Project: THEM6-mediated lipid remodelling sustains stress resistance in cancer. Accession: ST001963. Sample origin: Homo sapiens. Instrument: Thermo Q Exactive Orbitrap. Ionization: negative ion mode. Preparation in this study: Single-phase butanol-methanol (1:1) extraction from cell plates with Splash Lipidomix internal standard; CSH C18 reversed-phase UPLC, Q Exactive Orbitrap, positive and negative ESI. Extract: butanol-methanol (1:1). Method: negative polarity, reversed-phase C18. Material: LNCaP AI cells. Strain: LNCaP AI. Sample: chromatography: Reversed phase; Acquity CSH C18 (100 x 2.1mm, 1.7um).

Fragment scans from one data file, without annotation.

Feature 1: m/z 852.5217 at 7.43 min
<peaks>
61.0171: 6
74.9964: 6
78.9589: 12
96.9697: 100
107.0019: 5
145.9393: 6
180.8685: 6
523.6357: 6
</peaks>

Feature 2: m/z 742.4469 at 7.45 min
<peaks>
69.1020: 3
78.9588: 4
190.1918: 3
215.1259: 4
281.2490: 100
368.1729: 4
380.2232: 5
516.1893: 4
534.7328: 4
540.3767: 3
632.9685: 4
644.4732: 23
</peaks>

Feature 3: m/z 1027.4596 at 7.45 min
<peaks>
82.8778: 11
114.8668: 10
218.8794: 9
255.2326: 21
330.0010: 10
538.4247: 9
649.3265: 11
809.5236: 100
</peaks>

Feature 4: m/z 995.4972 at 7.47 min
<peaks>
78.9588: 29
96.9698: 100
176.9365: 14
194.9469: 14
687.5505: 14
799.5421: 46
800.5373: 2
</peaks>

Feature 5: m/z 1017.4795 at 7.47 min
<peaks>
78.9586: 17
96.9697: 45
198.9182: 74
216.9287: 100
307.2640: 5
314.9068: 3
799.5520: 3
</peaks>

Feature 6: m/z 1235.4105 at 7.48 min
<peaks>
96.9701: 7
129.0613: 4
161.0045: 5
198.9183: 23
216.9290: 41
300.8667: 70
316.3094: 5
318.8772: 100
336.8875: 90
548.3966: 6
594.5484: 5
799.5507: 5
899.1318: 5
</peaks>

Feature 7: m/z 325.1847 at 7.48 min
<peaks>
107.1252: 1
230.5450: 1
309.3768: 1
325.1848: 100
</peaks>

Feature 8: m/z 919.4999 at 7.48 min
<peaks>
77.0115: 2
78.9588: 28
96.9697: 91
198.9183: 100
212.9450: 3
216.9286: 85
237.9781: 3
340.4127: 3
539.4838: 3
706.3346: 3
807.3716: 3
</peaks>

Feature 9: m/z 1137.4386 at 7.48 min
<peaks>
78.9589: 13
80.8862: 5
96.9698: 12
142.9741: 6
172.1566: 6
198.9182: 29
216.9288: 30
300.8663: 92
318.8773: 100
336.8878: 65
487.0313: 8
536.5908: 7
610.9139: 7
753.2153: 8
</peaks>

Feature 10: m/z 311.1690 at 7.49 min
<peaks>
50.9789: 1
58.0096: 1
61.9329: 1
149.0973: 1
183.0118: 2
270.1606: 1
270.8648: 1
311.1693: 100
</peaks>

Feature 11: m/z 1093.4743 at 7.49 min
<peaks>
78.9588: 35
96.9697: 100
132.0921: 8
177.1919: 9
194.9467: 17
318.8828: 8
397.9897: 8
415.4858: 8
555.1603: 8
715.3726: 8
799.5454: 92
1006.6752: 10
1015.2086: 11
</peaks>

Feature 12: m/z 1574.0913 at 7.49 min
<peaks>
115.7304: 5
135.2975: 6
141.8535: 6
217.9754: 7
281.2483: 100
307.2649: 48
658.9747: 11
773.5337: 36
799.5513: 41
1122.6007: 12
1127.7058: 12
1446.2865: 12
</peaks>

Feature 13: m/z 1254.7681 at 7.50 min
<peaks>
94.0129: 65
120.1587: 69
243.7253: 77
437.6959: 88
534.8308: 100
644.6359: 95
</peaks>

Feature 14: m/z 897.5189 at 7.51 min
<peaks>
78.9588: 20
96.9697: 100
168.0433: 2
176.9363: 9
194.9467: 6
281.2493: 4
307.2647: 5
687.5476: 12
799.5428: 18
</peaks>

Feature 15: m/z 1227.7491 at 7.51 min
<peaks>
142.1322: 48
197.7639: 53
221.1539: 69
523.6953: 52
750.4670: 55
915.6050: 100
949.7073: 64
969.6226: 97
1049.4568: 56
1121.9567: 57
</peaks>

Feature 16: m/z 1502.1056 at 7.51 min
<peaks>
122.2224: 5
128.9281: 5
172.9149: 5
212.4237: 5
237.8047: 5
281.2513: 5
492.9163: 5
528.9958: 6
623.0513: 6
687.5487: 58
799.5403: 100
812.4879: 6
1258.5519: 6
</peaks>

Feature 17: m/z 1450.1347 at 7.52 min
<peaks>
168.0432: 16
687.5472: 100
</peaks>

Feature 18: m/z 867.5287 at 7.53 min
<peaks>
66.9657: 2
74.9081: 3
78.9587: 17
79.9836: 2
96.9697: 100
114.0184: 3
164.9575: 65
276.7451: 4
414.2645: 3
567.0366: 3
660.3734: 4
</peaks>

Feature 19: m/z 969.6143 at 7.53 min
<peaks>
102.9236: 64
292.7563: 79
533.2745: 100
616.8630: 83
791.2719: 98
885.6288: 79
</peaks>

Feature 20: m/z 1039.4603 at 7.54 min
<peaks>
78.9587: 22
96.9696: 25
198.9187: 29
216.9289: 30
300.8650: 100
318.8765: 88
336.8868: 14
387.6582: 13
445.2556: 14
602.3950: 15
611.2559: 17
</peaks>

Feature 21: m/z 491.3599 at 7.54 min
<peaks>
69.9060: 43
142.0136: 35
241.9197: 44
364.4349: 41
473.1889: 100
</peaks>

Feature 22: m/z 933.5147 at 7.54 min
<peaks>
96.9600: 34
119.9918: 8
241.0125: 36
255.2328: 18
281.2489: 40
826.8442: 10
835.5365: 100
</peaks>

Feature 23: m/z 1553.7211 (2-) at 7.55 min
<peaks>
216.9288: 83
266.9403: 52
355.6659: 60
380.1221: 53
383.1208: 55
389.4427: 63
540.6948: 56
554.6058: 69
612.4345: 76
773.6050: 65
799.5280: 66
865.0914: 69
1838.9813: 100
</peaks>

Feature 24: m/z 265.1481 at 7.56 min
<peaks>
96.9602: 28
173.8656: 1
229.7444: 2
265.1483: 100
</peaks>

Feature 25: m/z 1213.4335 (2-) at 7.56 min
<peaks>
176.9370: 5
194.9470: 5
198.9186: 43
200.5738: 3
216.4450: 3
216.9286: 100
219.0854: 4
287.6288: 4
314.9062: 24
383.1148: 4
428.2723: 4
479.6904: 4
648.3813: 5
799.5459: 8
919.5011: 22
1044.1783: 5
1461.2054: 5
2082.6599: 6
</peaks>

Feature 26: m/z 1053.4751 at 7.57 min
<peaks>
119.1038: 4
173.9306: 4
241.0131: 9
253.2178: 5
255.2322: 7
281.2489: 7
283.2623: 4
411.2742: 4
466.4382: 5
835.5392: 100
</peaks>

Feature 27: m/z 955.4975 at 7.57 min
<peaks>
100.9246: 6
140.1792: 6
159.0205: 6
159.8397: 6
203.9500: 7
213.9107: 7
221.9835: 7
223.0020: 8
241.0125: 15
253.2174: 13
255.2334: 16
274.2250: 7
281.2487: 13
283.2664: 27
293.6871: 7
835.5396: 100
841.7144: 8
</peaks>

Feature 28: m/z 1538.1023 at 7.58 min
<peaks>
162.4961: 7
206.3069: 8
241.0114: 7
255.2344: 10
281.2496: 12
283.2645: 13
639.6816: 9
684.6874: 8
835.5387: 100
</peaks>

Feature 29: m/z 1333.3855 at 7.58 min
<peaks>
96.9696: 13
121.1351: 10
216.9281: 18
300.8679: 52
318.8774: 100
336.8877: 82
447.2854: 11
778.3458: 16
806.9774: 13
1096.7455: 14
</peaks>

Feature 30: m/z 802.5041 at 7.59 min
<peaks>
78.9589: 29
96.9697: 100
186.8175: 2
281.2487: 9
282.2528: 10
307.2658: 4
308.2688: 9
309.2726: 3
</peaks>

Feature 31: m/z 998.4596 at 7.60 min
<peaks>
78.9590: 24
96.9697: 100
176.9367: 19
189.9286: 3
194.9466: 29
244.8075: 3
539.3738: 3
562.2452: 4
802.5043: 4
</peaks>

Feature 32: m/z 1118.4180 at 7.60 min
<peaks>
78.9588: 18
96.9696: 35
102.0742: 4
107.9143: 4
146.0696: 5
176.9363: 6
198.9187: 62
216.9287: 100
256.7317: 5
314.9042: 17
720.4423: 5
974.0490: 5
</peaks>

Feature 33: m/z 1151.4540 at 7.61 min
<peaks>
95.9874: 10
129.9635: 12
130.1581: 10
254.1177: 14
273.8512: 13
300.3120: 12
437.2965: 14
536.1569: 14
835.5398: 100
</peaks>

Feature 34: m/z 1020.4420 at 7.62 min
<peaks>
76.9319: 6
76.9460: 6
78.9588: 14
96.9695: 45
140.8213: 7
188.8924: 7
198.9180: 68
216.9283: 100
374.3836: 7
378.2354: 8
404.7993: 7
535.5908: 6
683.2961: 7
700.5650: 10
824.2854: 7
826.4918: 7
950.9802: 8
</peaks>

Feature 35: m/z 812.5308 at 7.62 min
<peaks>
78.9588: 26
80.0645: 2
96.9698: 100
155.1940: 2
230.8617: 2
</peaks>

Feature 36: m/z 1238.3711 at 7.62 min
<peaks>
96.9698: 14
116.9691: 11
140.8900: 11
216.9287: 49
300.8665: 96
318.8774: 100
336.8877: 85
450.7883: 11
549.8625: 11
668.4585: 12
678.1608: 13
</peaks>

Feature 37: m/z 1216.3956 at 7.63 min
<peaks>
96.9697: 14
146.0496: 10
148.9073: 10
177.8165: 10
198.9179: 59
216.9286: 100
314.9063: 43
540.3262: 11
723.6318: 10
860.5268: 11
950.6852: 11
</peaks>

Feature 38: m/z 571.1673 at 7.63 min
<peaks>
65.0148: 3
67.0155: 2
69.9674: 3
86.9952: 3
117.0326: 3
217.0230: 3
318.8805: 4
389.8955: 3
418.7819: 4
436.7894: 5
473.1904: 100
491.2010: 4
</peaks>

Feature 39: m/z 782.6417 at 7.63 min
<peaks>
78.9588: 24
168.0436: 50
168.0732: 3
332.6904: 2
538.0917: 3
722.6199: 100
</peaks>

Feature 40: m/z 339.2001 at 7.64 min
<peaks>
92.9318: 2
102.9280: 2
139.9931: 2
190.1942: 3
298.2211: 3
339.2006: 100
</peaks>

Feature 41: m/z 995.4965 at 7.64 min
<peaks>
78.9588: 18
96.9696: 100
121.8862: 7
134.0788: 8
176.9366: 10
194.9474: 10
237.8593: 7
370.9604: 8
506.9909: 9
617.5926: 10
649.4960: 7
697.8882: 8
799.5428: 46
862.4227: 9
</peaks>

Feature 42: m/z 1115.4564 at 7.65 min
<peaks>
78.9588: 10
96.9697: 18
97.0752: 7
198.9178: 45
216.9284: 100
314.9046: 10
349.9289: 8
395.2615: 8
540.3605: 9
809.9255: 8
1090.8928: 11
</peaks>

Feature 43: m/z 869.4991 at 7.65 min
<peaks>
96.9601: 13
152.9961: 9
255.2333: 37
305.2495: 100
306.2530: 4
325.9553: 2
377.0399: 2
434.7090: 3
473.0638: 2
771.5206: 46
772.5321: 4
</peaks>

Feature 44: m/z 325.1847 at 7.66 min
<peaks>
58.9300: 1
183.0123: 2
195.1538: 1
255.0118: 1
275.9965: 1
325.1847: 100
</peaks>

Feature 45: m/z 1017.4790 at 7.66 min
<peaks>
78.9591: 21
96.9697: 32
198.9182: 33
216.9292: 100
368.0786: 13
</peaks>

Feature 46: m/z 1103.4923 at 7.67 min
<peaks>
87.0678: 6
91.0606: 6
194.1137: 7
283.2640: 17
303.2333: 13
519.0309: 7
670.3012: 9
681.7924: 8
885.5596: 100
</peaks>

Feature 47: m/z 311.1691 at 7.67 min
<peaks>
63.9129: 1
72.0965: 1
120.0913: 1
136.1810: 1
183.0118: 2
311.1693: 100
</peaks>

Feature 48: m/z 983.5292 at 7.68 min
<peaks>
108.9935: 15
122.8569: 16
241.0126: 28
283.2639: 21
396.6795: 18
640.3009: 18
885.5538: 100
</peaks>

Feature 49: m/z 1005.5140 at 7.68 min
<peaks>
110.0430: 16
177.8989: 15
303.2354: 22
318.8775: 16
858.2361: 18
885.5483: 100
</peaks>

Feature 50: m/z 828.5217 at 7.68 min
<peaks>
78.9589: 28
96.9697: 100
281.2505: 2
685.6697: 2
754.5880: 2
</peaks>

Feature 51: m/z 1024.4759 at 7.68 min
<peaks>
78.9588: 38
96.9698: 100
176.7985: 3
176.9362: 27
181.8766: 3
194.9469: 20
430.2514: 4
649.8235: 4
657.5290: 3
828.5236: 13
</peaks>

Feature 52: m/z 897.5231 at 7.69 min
<peaks>
78.9588: 28
96.9601: 28
96.9698: 100
164.9586: 6
281.2491: 71
307.2650: 67
334.6786: 7
372.2007: 7
687.5410: 8
799.5507: 66
</peaks>

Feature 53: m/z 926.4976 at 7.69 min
<peaks>
78.9588: 26
96.9697: 100
176.9364: 16
194.9468: 14
</peaks>

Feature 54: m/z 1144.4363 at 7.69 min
<peaks>
96.9697: 32
176.9362: 6
198.9183: 60
216.9286: 100
296.8932: 3
314.9052: 13
523.8574: 4
670.7256: 3
960.4374: 3
</peaks>

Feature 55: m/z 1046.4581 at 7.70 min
<peaks>
78.9588: 23
96.9699: 47
176.9364: 5
198.9185: 86
216.9289: 100
227.1185: 4
256.0209: 4
275.0469: 5
301.8930: 5
538.1527: 4
596.1676: 6
711.7728: 5
834.8915: 5
941.4412: 5
</peaks>

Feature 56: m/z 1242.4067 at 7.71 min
<peaks>
96.9698: 23
176.9361: 6
194.9467: 7
198.9187: 55
216.9287: 100
301.3709: 4
314.9065: 29
391.8004: 4
422.0787: 5
744.3513: 4
</peaks>

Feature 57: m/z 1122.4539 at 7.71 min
<peaks>
78.9587: 26
96.9697: 100
112.9285: 6
139.9639: 5
176.9364: 21
194.9472: 46
504.8363: 6
648.8371: 6
828.5212: 28
</peaks>

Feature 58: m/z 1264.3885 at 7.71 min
<peaks>
96.9695: 12
98.0995: 6
216.9281: 36
234.2337: 5
300.8667: 74
318.8775: 100
336.8871: 83
976.9023: 8
</peaks>

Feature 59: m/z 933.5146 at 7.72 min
<peaks>
78.9589: 5
96.9603: 34
132.9491: 3
149.8339: 3
152.9963: 6
241.0126: 28
253.2176: 26
283.2652: 28
297.0363: 5
311.7331: 4
419.2576: 8
477.7428: 4
477.8058: 4
542.3004: 4
835.5378: 100
</peaks>

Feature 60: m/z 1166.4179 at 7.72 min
<peaks>
96.9699: 32
192.2054: 9
198.9186: 16
199.7813: 10
216.9279: 48
300.8663: 100
318.8772: 84
336.8866: 65
610.9762: 10
</peaks>
